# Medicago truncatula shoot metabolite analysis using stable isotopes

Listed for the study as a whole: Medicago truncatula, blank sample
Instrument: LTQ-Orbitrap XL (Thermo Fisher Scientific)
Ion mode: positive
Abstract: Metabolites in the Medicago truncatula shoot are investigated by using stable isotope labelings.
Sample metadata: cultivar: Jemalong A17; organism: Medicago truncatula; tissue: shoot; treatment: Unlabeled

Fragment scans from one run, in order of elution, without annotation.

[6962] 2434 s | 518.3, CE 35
- 184.0|100%
- 500.4|68%

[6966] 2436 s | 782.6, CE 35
- 443.7|2%
- 502.5|29%
- 520.5|25%
- 525.4|2%
- 557.6|3%
- 585.8|11%
- 597.5|4%
- 598.6|22%
- 599.5|8%
- 606.7|3%
- 684.6|2%
- 708.4|3%
- 718.5|2%
- 721.4|4%
- 722.4|100%
- 723.5|32%
- 735.6|3%

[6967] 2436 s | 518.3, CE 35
- 184.1|100%
- 500.4|69%

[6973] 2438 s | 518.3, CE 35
- 184.1|100%
- 500.4|69%

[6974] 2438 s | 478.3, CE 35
- 337.4|100%
- 460.4|4%

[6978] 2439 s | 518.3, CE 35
- 184.1|100%
- 500.4|71%

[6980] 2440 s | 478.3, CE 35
- 337.3|100%
- 460.2|4%

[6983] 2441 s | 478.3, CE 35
- 337.4|100%
- 338.4|15%
- 460.3|4%

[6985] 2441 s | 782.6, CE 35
- 502.5|16%
- 519.8|3%
- 520.5|15%
- 587.1|2%
- 598.4|10%
- 599.5|11%
- 691.6|3%
- 721.6|6%
- 722.5|100%
- 723.5|28%
- 763.5|4%
- 764.7|4%

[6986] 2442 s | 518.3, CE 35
- 184.1|100%
- 500.4|66%

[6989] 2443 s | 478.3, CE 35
- 337.3|100%
- 338.4|12%
- 460.3|4%

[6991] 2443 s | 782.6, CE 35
- 368.5|4%
- 433.5|2%
- 501.6|5%
- 502.5|51%
- 520.4|38%
- 584.1|2%
- 597.6|3%
- 598.7|27%
- 599.6|4%
- 605.1|5%
- 631.6|3%
- 641.5|5%
- 721.3|5%
- 722.5|100%
- 723.5|29%
- 735.4|3%
- 738.4|4%
- 751.4|5%
- 764.5|4%

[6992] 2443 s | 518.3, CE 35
- 184.1|100%
- 500.4|68%

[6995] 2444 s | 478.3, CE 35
- 337.3|100%
- 338.3|13%
- 460.1|5%

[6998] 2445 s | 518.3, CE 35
- 184.0|100%
- 500.4|69%

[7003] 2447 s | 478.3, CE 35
- 337.3|100%
- 460.4|4%

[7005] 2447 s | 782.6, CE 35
- 293.0|22%
- 327.1|19%
- 365.4|19%
- 383.5|14%
- 435.2|13%
- 460.4|12%
- 471.3|17%
- 475.4|14%
- 491.1|17%
- 502.5|100%
- 503.5|87%
- 519.8|13%
- 520.6|33%
- 529.6|39%
- 563.6|14%
- 586.8|14%
- 600.5|20%
- 620.5|12%
- 621.3|25%
- 665.3|28%
- 685.6|46%
- 721.7|17%
- 722.7|22%
- 723.6|93%
- 724.6|47%
- 727.5|12%
- 765.5|47%
- 774.4|17%

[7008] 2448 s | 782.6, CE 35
- 293.5|2%
- 447.1|4%
- 461.4|3%
- 464.5|3%
- 501.3|2%
- 502.4|31%
- 520.5|17%
- 534.4|3%
- 584.9|6%
- 593.6|3%
- 598.6|22%
- 599.6|6%
- 677.4|2%
- 684.9|2%
- 686.7|2%
- 721.6|12%
- 722.5|100%
- 723.5|18%
- 736.7|2%
- 750.1|2%

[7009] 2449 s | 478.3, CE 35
- 337.3|100%
- 460.2|5%

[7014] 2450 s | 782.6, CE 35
- 446.3|4%
- 470.4|3%
- 473.2|3%
- 500.5|4%
- 502.4|46%
- 520.4|20%
- 527.4|3%
- 576.4|5%
- 584.6|2%
- 598.5|20%
- 599.6|4%
- 708.6|3%
- 721.9|34%
- 722.7|100%
- 723.6|30%
- 733.9|3%
- 750.9|4%
- 764.2|3%

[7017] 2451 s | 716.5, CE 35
- 575.5|100%

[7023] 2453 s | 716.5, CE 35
- 575.5|100%

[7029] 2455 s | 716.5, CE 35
- 575.5|100%

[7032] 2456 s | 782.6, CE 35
- 502.5|18%
- 503.8|4%
- 520.4|9%
- 525.7|6%
- 598.7|8%
- 599.4|5%
- 610.5|2%
- 684.6|2%
- 708.5|2%
- 722.4|100%
- 723.4|19%
- 763.5|3%
- 764.3|6%

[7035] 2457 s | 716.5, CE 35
- 575.6|100%

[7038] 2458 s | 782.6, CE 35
- 277.4|2%
- 459.5|3%
- 502.4|35%
- 519.7|4%
- 520.4|18%
- 524.5|3%
- 525.2|2%
- 576.5|6%
- 597.9|6%
- 598.7|24%
- 599.5|7%
- 602.2|2%
- 642.6|4%
- 660.1|2%
- 717.2|3%
- 721.7|36%
- 722.5|100%
- 723.5|37%
- 746.6|2%
- 750.5|4%
- 764.0|3%

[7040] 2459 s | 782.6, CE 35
- 352.3|5%
- 365.2|6%
- 451.3|6%
- 457.4|4%
- 473.1|8%
- 502.5|73%
- 503.4|38%
- 520.4|22%
- 521.3|25%
- 579.6|5%
- 582.6|5%
- 586.5|11%
- 588.1|10%
- 599.7|12%
- 600.6|12%
- 607.6|8%
- 612.1|7%
- 621.6|5%
- 629.9|7%
- 671.5|17%
- 703.7|5%
- 721.9|7%
- 724.5|100%
- 739.5|19%
- 747.3|8%
- 751.6|16%
- 765.8|14%
- 774.0|11%

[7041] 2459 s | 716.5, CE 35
- 575.5|100%

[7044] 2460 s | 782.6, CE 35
- 466.5|3%
- 502.5|24%
- 520.5|23%
- 522.7|3%
- 552.3|3%
- 575.7|3%
- 584.8|2%
- 586.0|4%
- 597.4|3%
- 598.5|14%
- 599.6|4%
- 709.3|2%
- 721.4|10%
- 722.5|100%
- 723.5|28%
- 736.4|3%

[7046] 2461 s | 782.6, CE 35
- 224.9|9%
- 255.2|25%
- 291.5|9%
- 333.4|10%
- 339.4|19%
- 399.5|10%
- 434.4|19%
- 449.4|12%
- 471.3|12%
- 501.1|13%
- 502.5|100%
- 503.5|66%
- 520.5|34%
- 521.6|73%
- 525.2|11%
- 586.6|32%
- 600.6|43%
- 607.4|13%
- 611.5|19%
- 627.4|10%
- 668.3|11%
- 709.9|17%
- 723.4|38%
- 724.4|67%
- 725.4|9%
- 755.5|10%
- 765.4|79%
- 782.5|11%

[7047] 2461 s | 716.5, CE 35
- 575.5|100%

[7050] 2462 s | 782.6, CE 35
- 470.3|2%
- 479.7|2%
- 487.3|3%
- 500.4|4%
- 501.8|5%
- 502.5|28%
- 508.4|2%
- 520.4|12%
- 591.6|2%
- 597.8|6%
- 598.6|14%
- 599.4|7%
- 624.1|6%
- 641.0|5%
- 652.2|4%
- 669.2|3%
- 684.7|2%
- 708.5|3%
- 719.6|3%
- 721.8|19%
- 722.5|100%
- 723.5|36%
- 737.8|2%

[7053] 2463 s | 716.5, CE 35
- 575.5|100%

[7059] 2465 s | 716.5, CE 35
- 575.5|100%

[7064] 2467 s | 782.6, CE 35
- 293.4|11%
- 317.3|14%
- 337.4|8%
- 353.3|6%
- 502.4|68%
- 503.4|28%
- 520.2|54%
- 520.9|18%
- 521.8|7%
- 555.3|5%
- 563.4|10%
- 577.0|10%
- 578.9|6%
- 597.6|6%
- 600.0|17%
- 611.4|5%
- 626.9|19%
- 642.6|17%
- 651.7|12%
- 665.5|7%
- 684.6|9%
- 722.6|13%
- 723.6|100%
- 724.5|19%
- 746.9|6%
- 762.9|6%
- 764.5|7%
- 765.5|8%

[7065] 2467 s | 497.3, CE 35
- 159.2|6%
- 171.2|5%
- 173.1|7%
- 187.1|6%
- 243.3|13%
- 259.3|7%
- 261.4|21%
- 303.3|9%
- 315.4|11%
- 317.4|8%
- 323.3|6%
- 327.4|8%
- 333.4|10%
- 335.4|100%
- 341.3|7%
- 345.3|6%
- 351.4|18%
- 363.5|9%
- 369.4|26%
- 377.5|9%
- 387.4|12%
- 389.4|5%
- 405.3|10%
- 419.3|7%
- 425.3|7%
- 443.3|43%
- 461.4|37%
- 479.3|54%

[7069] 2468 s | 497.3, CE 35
- 159.2|5%
- 173.1|7%
- 183.1|5%
- 199.2|6%
- 241.3|5%
- 243.3|12%
- 259.3|7%
- 261.2|20%
- 279.4|5%
- 291.4|5%
- 303.4|9%
- 315.4|8%
- 317.4|8%
- 327.4|7%
- 333.3|8%
- 335.3|100%
- 341.4|5%
- 345.4|6%
- 351.4|18%
- 363.4|6%
- 369.5|21%
- 377.3|7%
- 387.5|11%
- 405.4|9%
- 425.5|7%
- 443.5|39%
- 461.4|31%
- 479.3|45%

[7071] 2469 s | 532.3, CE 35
- 243.2|7%
- 261.3|9%
- 279.3|2%
- 335.4|11%
- 353.2|67%
- 487.3|5%
- 497.3|100%
- 514.8|30%

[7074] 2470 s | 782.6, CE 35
- 502.3|23%
- 520.4|20%
- 598.6|17%
- 599.6|6%
- 721.4|10%
- 722.4|100%
- 723.4|31%
- 746.7|2%
- 764.7|2%

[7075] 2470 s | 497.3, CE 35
- 171.1|6%
- 173.2|8%
- 183.1|6%
- 187.2|6%
- 241.2|5%
- 243.3|13%
- 259.3|6%
- 261.4|20%
- 303.3|8%
- 315.4|7%
- 317.3|8%
- 323.4|6%
- 327.4|9%
- 333.3|10%
- 335.3|100%
- 341.4|7%
- 345.3|5%
- 351.4|21%
- 363.2|6%
- 369.3|27%
- 377.5|8%
- 387.4|10%
- 405.4|13%
- 419.3|8%
- 425.4|8%
- 443.4|44%
- 461.4|37%
- 479.3|51%

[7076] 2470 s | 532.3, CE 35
- 243.3|4%
- 261.3|8%
- 335.4|11%
- 352.7|3%
- 353.4|62%
- 431.2|3%
- 469.3|3%
- 479.3|2%
- 485.9|2%
- 487.2|5%
- 497.4|100%
- 513.9|6%
- 514.9|35%

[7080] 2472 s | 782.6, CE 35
- 502.6|32%
- 520.4|20%
- 522.4|8%
- 535.7|4%
- 575.4|2%
- 584.8|3%
- 597.8|4%
- 598.6|17%
- 599.6|11%
- 600.9|2%
- 637.1|4%
- 670.7|3%
- 721.5|19%
- 722.4|100%
- 723.4|11%
- 725.6|5%
- 735.7|2%
- 738.8|3%

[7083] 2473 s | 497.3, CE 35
- 159.2|6%
- 161.2|5%
- 173.0|9%
- 201.2|5%
- 241.2|6%
- 243.3|12%
- 259.3|5%
- 261.3|22%
- 301.2|7%
- 303.4|7%
- 315.5|6%
- 317.4|9%
- 327.4|8%
- 333.3|9%
- 335.4|100%
- 345.4|5%
- 351.3|19%
- 363.5|7%
- 369.4|21%
- 377.4|9%
- 387.3|8%
- 389.5|5%
- 405.4|10%
- 425.5|6%
- 443.4|37%
- 461.3|40%
- 478.6|7%
- 479.3|44%

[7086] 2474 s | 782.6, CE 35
- 291.3|3%
- 428.4|2%
- 486.1|4%
- 501.2|2%
- 502.4|20%
- 520.4|7%
- 526.9|6%
- 527.5|3%
- 577.6|4%
- 584.8|4%
- 585.6|3%
- 592.5|5%
- 597.6|8%
- 598.7|13%
- 599.8|10%
- 608.6|2%
- 700.3|3%
- 721.9|29%
- 722.5|100%
- 723.4|23%
- 735.2|5%
- 764.4|5%
- 765.6|3%

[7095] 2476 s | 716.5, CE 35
- 575.5|100%

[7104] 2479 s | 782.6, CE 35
- 345.3|2%
- 375.4|3%
- 409.4|3%
- 445.6|3%
- 467.0|2%
- 480.5|5%
- 502.5|35%
- 520.4|22%
- 540.9|3%
- 575.6|4%
- 582.5|4%
- 586.0|3%
- 597.6|5%
- 598.4|11%
- 599.5|7%
- 636.8|3%
- 688.8|2%
- 721.5|25%
- 722.4|100%
- 723.4|61%
- 764.5|5%

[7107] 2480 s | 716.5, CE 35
- 575.5|100%

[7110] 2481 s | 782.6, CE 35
- 270.4|3%
- 278.6|6%
- 375.5|2%
- 403.8|9%
- 425.2|3%
- 471.2|3%
- 502.3|41%
- 520.1|24%
- 520.8|7%
- 521.5|2%
- 525.7|4%
- 526.9|8%
- 596.6|5%
- 598.6|16%
- 599.9|8%
- 619.7|4%
- 623.8|3%
- 682.3|4%
- 695.4|2%
- 701.4|3%
- 721.7|38%
- 722.5|100%
- 723.4|23%
- 725.6|3%
- 736.2|3%
- 752.5|5%

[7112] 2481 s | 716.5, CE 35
- 575.5|100%

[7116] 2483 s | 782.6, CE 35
- 466.5|2%
- 502.4|36%
- 520.4|11%
- 521.5|2%
- 524.5|4%
- 598.0|5%
- 598.7|11%
- 599.7|7%
- 609.6|5%
- 650.4|2%
- 666.7|2%
- 691.6|3%
- 708.7|2%
- 721.4|21%
- 722.4|100%
- 723.5|37%
- 744.1|3%
- 763.8|3%
- 764.6|3%

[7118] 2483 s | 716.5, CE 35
- 575.5|100%
